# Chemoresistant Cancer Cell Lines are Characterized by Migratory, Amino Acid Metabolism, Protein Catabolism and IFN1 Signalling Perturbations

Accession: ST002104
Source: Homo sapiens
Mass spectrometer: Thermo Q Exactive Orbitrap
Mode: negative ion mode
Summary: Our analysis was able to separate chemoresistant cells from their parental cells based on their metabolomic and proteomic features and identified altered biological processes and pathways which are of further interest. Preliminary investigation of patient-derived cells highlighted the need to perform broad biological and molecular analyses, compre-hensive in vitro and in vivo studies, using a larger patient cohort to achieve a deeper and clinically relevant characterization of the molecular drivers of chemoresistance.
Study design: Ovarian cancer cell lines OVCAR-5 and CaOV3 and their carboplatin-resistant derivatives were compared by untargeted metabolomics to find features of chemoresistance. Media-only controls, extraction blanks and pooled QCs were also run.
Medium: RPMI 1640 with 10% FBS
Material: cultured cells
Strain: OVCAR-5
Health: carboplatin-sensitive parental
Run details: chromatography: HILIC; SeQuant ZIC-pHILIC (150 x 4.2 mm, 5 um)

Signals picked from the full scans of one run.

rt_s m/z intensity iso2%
871 503.931 3.1e5 -
871 381.841 2.9e5 -
871 566.788 2.9e5 -
872 169.834 1.4e6 -
872 167.836 8.4e5 -
872 366.032 5.7e5 -
872 214.995 3.9e5 -
872 116.972 3.9e5 -
872 500.816 3.2e5 -
872 287.893 2.6e5 -
872 501.934 2.4e5 -
873 392.854 2.3e6 -
873 564.789 8.8e5 -
873 443.975 8.1e5 -
873 199.134 2.8e5 -
874 518.781 1.0e6 -
874 460.823 6.7e5 -
874 134.848 4.7e5 -
874 411.820 3.7e5 -
874 181.929 3.1e5 -
875 516.783 1.2e6 -
875 157.036 1.2e6 -
875 450.813 1.1e6 -
875 622.749 4.3e5 -
875 247.901 4.0e5 -
875 332.877 3.9e5 -
875 96.963 3.2e5 -
875 116.951 3.1e5 -
875 176.993 2.4e5 -
875 728.713 2.3e5 -
875 431.816 2.3e5 -
876 261.137 1.1e6 -
876 496.800 5.5e5 -
876 390.835 5.4e5 -
876 140.928 2.4e5 -
876 244.059 4.6e5 -
876 264.908 4.5e5 -
876 558.775 3.6e5 -
876 554.758 3.1e5 -
876 382.839 2.7e5 -
876 416.859 2.6e5 -
876 329.858 2.6e5 -
877 308.850 6.1e5 -
877 98.974 4.5e5 -
877 414.814 3.8e5 -
877 465.770 2.8e5 -
877 512.766 2.7e5 -
877 284.054 2.7e5 -
878 145.999 7.0e5 -
878 614.735 4.4e5 -
878 624.745 3.8e5 -
878 440.798 3.2e5 -
878 128.972 2.7e5 -
879 556.776 5.1e5 -
879 226.913 3.2e5 -
879 439.800 3.1e5 -
879 172.022 2.8e5 -
880 448.795 3.9e5 -
880 616.733 3.9e5 -
880 441.767 3.5e5 -
880 436.791 3.3e5 -
880 662.741 2.9e5 -
880 636.696 2.8e5 -
880 378.832 2.7e5 -
880 458.748 2.4e5 -
881 417.794 4.1e5 -
881 348.843 3.9e5 -
881 437.790 3.3e5 -
881 110.985 2.7e5 -
881 175.024 2.4e5 -
882 383.810 4.5e5 -
882 446.772 4.5e5 -
882 300.048 4.1e5 -
882 384.808 3.9e5 -
882 680.707 3.4e5 -
882 624.689 3.0e5 -
882 450.751 2.8e5 -
882 387.816 2.7e5 -
883 218.034 6.5e5 -
883 134.851 3.2e5 -
883 389.784 3.0e5 -
883 447.771 2.3e5 -
884 98.973 7.7e5 -
884 472.773 4.9e5 -
884 394.789 2.7e5 -
884 527.736 2.3e5 -
885 452.749 3.9e5 -
885 469.779 3.3e5 -
886 416.796 4.1e5 -
886 143.991 3.2e5 -
886 471.746 2.9e5 -
886 596.646 8.1e5 -
886 434.720 5.9e5 -
886 582.676 3.5e5 -
886 369.788 3.3e5 -
886 481.728 2.9e5 -
886 414.784 2.8e5 -
886 132.926 2.7e5 -
886 455.726 2.5e5 -
886 564.711 2.5e5 -
887 598.643 7.0e5 -
887 492.679 6.8e5 -
887 388.814 3.7e5 -
887 502.632 3.6e5 -
887 424.740 3.5e5 -
887 427.747 3.4e5 -
887 134.857 3.4e5 -
887 359.807 3.3e5 -
887 447.742 3.3e5 -
887 419.762 3.1e5 -
887 257.854 2.9e5 -
887 544.622 2.8e5 -
887 256.828 2.7e5 -
887 542.727 2.7e5 -
887 418.764 2.7e5 -
887 388.787 2.5e5 -
887 117.019 2.4e5 -
887 390.782 2.4e5 -
888 326.759 1.9e6 -
888 368.789 3.5e5 -
888 168.043 3.1e5 -
888 360.805 2.8e5 -
888 214.873 2.8e5 -
888 562.588 2.7e5 -
888 199.134 2.5e5 -
888 540.627 2.4e5 -
889 214.836 1.6e6 -
889 330.753 7.6e5 -
889 368.748 4.0e5 -
889 352.783 3.4e5 -
889 446.671 3.4e5 -
889 636.639 3.4e5 -
889 96.960 3.2e5 -
889 482.669 3.0e5 -
889 500.635 2.8e5 -
889 192.885 2.7e5 -
889 382.721 2.6e5 -
890 550.638 7.6e5 -
890 384.718 5.2e5 -
890 494.677 4.1e5 -
890 484.666 3.8e5 -
890 394.762 3.3e5 -
890 475.753 3.0e5 -
890 132.915 2.9e5 -
890 100.971 2.9e5 -
891 272.795 1.9e6 -
891 328.756 1.3e6 -
891 156.878 7.1e5 -
891 386.715 6.7e5 -
891 432.723 5.9e5 -
891 96.976 4.8e5 -
891 588.634 3.8e5 -
891 451.750 3.1e5 -
891 210.018 2.4e5 -
892 270.845 1.8e6 -
892 398.840 1.5e6 -
892 274.839 1.0e6 -
892 490.682 7.4e5 -
892 444.673 4.1e5 -
892 274.792 4.1e5 -
892 552.635 4.0e5 -
892 487.861 4.0e5 -
892 134.849 3.9e5 -
892 542.623 3.5e5 -
892 442.677 3.5e5 -
892 388.712 3.4e5 -
892 118.956 3.0e5 -
892 171.066 2.6e5 -
893 129.055 2.1e6 -
893 126.998 1.5e6 -
893 345.897 8.2e5 -
893 559.766 4.1e5 -
893 625.737 4.0e5 -
893 371.218 3.0e5 -
894 236.866 2.0e6 -
894 134.869 1.6e6 -
894 323.937 9.3e5 -
894 325.934 6.4e5 -
894 252.010 5.8e5 -
894 132.848 3.8e5 -
894 207.004 3.8e5 -
894 671.746 3.3e5 -
894 146.023 3.3e5 -
894 607.773 3.2e5 -
894 601.759 3.1e5 -
894 230.028 3.0e5 -
894 590.879 2.9e5 -
894 92.938 2.8e5 -
894 198.902 2.8e5 -
894 141.017 2.6e5 -
895 272.842 1.9e6 -
895 401.858 1.4e6 -
895 102.056 1.1e6 -
895 399.862 1.1e6 -
895 321.918 9.8e5 -
895 238.863 6.6e5 -
895 534.917 5.6e5 -
895 287.939 5.5e5 -
895 417.003 5.3e5 -
895 563.785 5.0e5 -
895 557.769 5.0e5 -
895 131.035 4.9e5 -
895 501.808 4.8e5 -
895 439.855 4.8e5 -
895 457.820 4.6e5 -
895 147.043 4.3e5 -
895 567.778 4.3e5 -
895 681.700 4.2e5 -
895 553.832 4.0e5 -
895 323.917 3.7e5 -
895 575.736 3.6e5 -
895 152.890 3.5e5 -
895 176.045 3.4e5 -
895 147.055 3.4e5 -
895 265.957 3.0e5 -
895 94.935 2.8e5 -
895 250.820 2.5e5 -
896 261.963 2.4e6 -
896 265.979 1.7e6 -
896 263.960 1.5e6 -
896 152.059 1.4e6 -
896 383.893 1.0e6 -
896 337.062 9.7e5 -
896 359.044 8.3e5 -
896 145.062 7.7e5 -
896 474.961 7.4e5 -
896 519.773 6.4e5 -
896 532.921 5.3e5 -
896 476.959 5.2e5 -
896 623.741 5.1e5 -
896 509.820 4.8e5 -
896 592.876 4.3e5 -
896 577.732 4.1e5 -
896 443.849 3.8e5 -
896 311.940 3.6e5 -
896 212.876 3.3e5 -
896 545.820 3.3e5 -
896 200.899 2.5e5 -
896 199.804 2.3e5 -
896 273.992 2.5e6 -
896 341.903 2.5e6 -
896 315.080 1.2e6 -
896 389.909 1.2e6 -
896 331.950 1.1e6 -
896 507.823 1.1e6 -
896 505.826 9.0e5 -
896 324.762 8.6e5 -
896 447.868 8.3e5 -
896 267.976 7.4e5 -
896 371.943 7.0e5 -
896 391.906 6.6e5 -
896 441.851 6.4e5 -
896 403.856 6.3e5 -
896 517.777 5.4e5 -
896 376.762 5.3e5 -
896 497.813 4.4e5 -
896 259.851 3.6e5 -
896 239.123 3.6e5 -
896 419.949 3.6e5 -
896 683.696 3.4e5 -
896 152.072 3.3e5 -
896 132.853 3.3e5 -
896 547.816 3.2e5 -
896 393.903 2.8e5 -
896 436.718 2.4e5 -
897 396.842 2.3e6 -
897 234.869 1.7e6 -
897 146.052 1.2e6 -
897 231.999 1.0e6 -
897 130.051 9.5e5 -
897 319.921 9.0e5 -
897 449.865 7.3e5 -
897 459.819 5.7e5 -
897 495.873 5.4e5 -
897 146.034 5.1e5 -
897 333.948 4.9e5 -
897 451.862 4.2e5 -
897 555.829 3.9e5 -
897 233.996 3.8e5 -
897 289.958 3.5e5 -
897 252.845 3.4e5 -
897 431.898 3.3e5 -
897 91.028 3.3e5 -
897 165.973 2.8e5 -
898 313.984 9.8e5 -
898 381.896 9.0e5 -
898 499.810 6.4e5 -
898 253.981 6.2e5 -
898 489.857 4.5e5 -
898 209.023 3.9e5 -
898 268.786 3.3e5 -
898 549.813 3.2e5 -
898 497.871 3.0e5 -
899 565.782 8.0e5 -
899 437.915 7.3e5 -
899 379.956 7.2e5 -
899 429.901 6.2e5 -
899 456.726 3.8e5 -
899 98.970 3.6e5 -
899 98.970 3.4e5 -
899 729.706 3.2e5 -
899 252.818 3.0e5 -
899 313.937 2.9e5 -
899 654.605 2.9e5 -
899 214.894 2.7e5 -
900 254.828 2.6e6 -
900 112.985 2.1e6 -
900 196.022 9.0e5 -
900 96.963 4.2e5 -
900 158.937 3.0e5 -
901 176.910 1.7e6 -
901 530.674 7.7e5 -
901 578.680 7.3e5 -
901 338.837 6.8e5 -
901 150.023 5.9e5 -
901 646.649 5.7e5 -
901 218.878 5.3e5 -
901 99.970 3.6e5 -
901 182.930 3.5e5 -
901 542.728 3.3e5 -
901 296.824 3.0e5 -
901 157.050 2.3e5 -
902 312.787 1.5e6 -
902 178.907 1.1e6 -
902 474.713 8.3e5 -
902 532.672 7.0e5 -
902 228.966 6.8e5 -
902 372.768 5.0e5 -
902 488.686 2.8e5 -
903 237.126 1.1e6 -
903 452.749 6.0e5 -
903 196.870 5.8e5 -
903 356.824 5.6e5 -
903 590.631 4.2e5 -
903 400.839 3.4e5 -
903 132.925 3.3e5 -
903 457.724 3.3e5 -
904 480.729 2.4e6 -
904 540.684 1.4e6 -
904 294.824 6.1e5 -
904 542.683 6.1e5 -
904 548.641 5.6e5 -
904 292.827 5.6e5 -
904 600.641 5.5e5 -
904 94.920 4.5e5 -
904 494.676 4.4e5 -
904 366.752 4.3e5 -
904 564.712 4.0e5 -
904 286.923 3.6e5 -
904 400.789 3.6e5 -
904 576.683 3.5e5 -
904 344.881 3.1e5 -
905 516.706 6.0e5 -
905 192.988 5.7e5 -
905 642.656 4.6e5 -
905 534.669 4.1e5 -
905 370.787 4.1e5 -
905 443.765 3.7e5 -
905 500.723 3.5e5 -
905 446.745 3.2e5 -
905 417.767 3.1e5 -
905 188.972 3.1e5 -
905 702.609 2.9e5 -
906 520.721 1.6e6 -
906 522.720 1.3e6 -
906 588.690 9.3e5 -
906 413.787 7.9e5 -
906 374.765 7.6e5 -
906 352.783 4.9e5 -
906 638.636 4.7e5 -
906 533.712 4.6e5 -
906 594.650 4.5e5 -
906 145.055 4.0e5 -
906 463.764 3.2e5 -
906 690.660 2.9e5 -
906 412.761 1.1e6 -
906 392.793 9.6e5 -
906 389.785 4.9e5 -
906 407.884 3.9e5 -
906 496.749 3.8e5 -
906 528.677 3.7e5 -
906 152.890 3.5e5 -
906 684.645 3.4e5 -
906 96.925 3.1e5 -
907 538.687 1.5e6 -
907 580.677 8.1e5 -
907 536.691 7.9e5 -
907 451.750 5.4e5 -
907 476.713 5.3e5 -
907 450.752 4.2e5 -
907 388.787 4.1e5 -
907 471.775 4.1e5 -
907 397.769 3.8e5 -
907 291.966 3.3e5 -
907 246.942 2.7e5 -
907 88.040 2.6e5 -
908 606.074 2.3e6 -
908 320.800 8.3e5 -
908 148.980 8.0e5 -
908 398.768 4.8e5 -
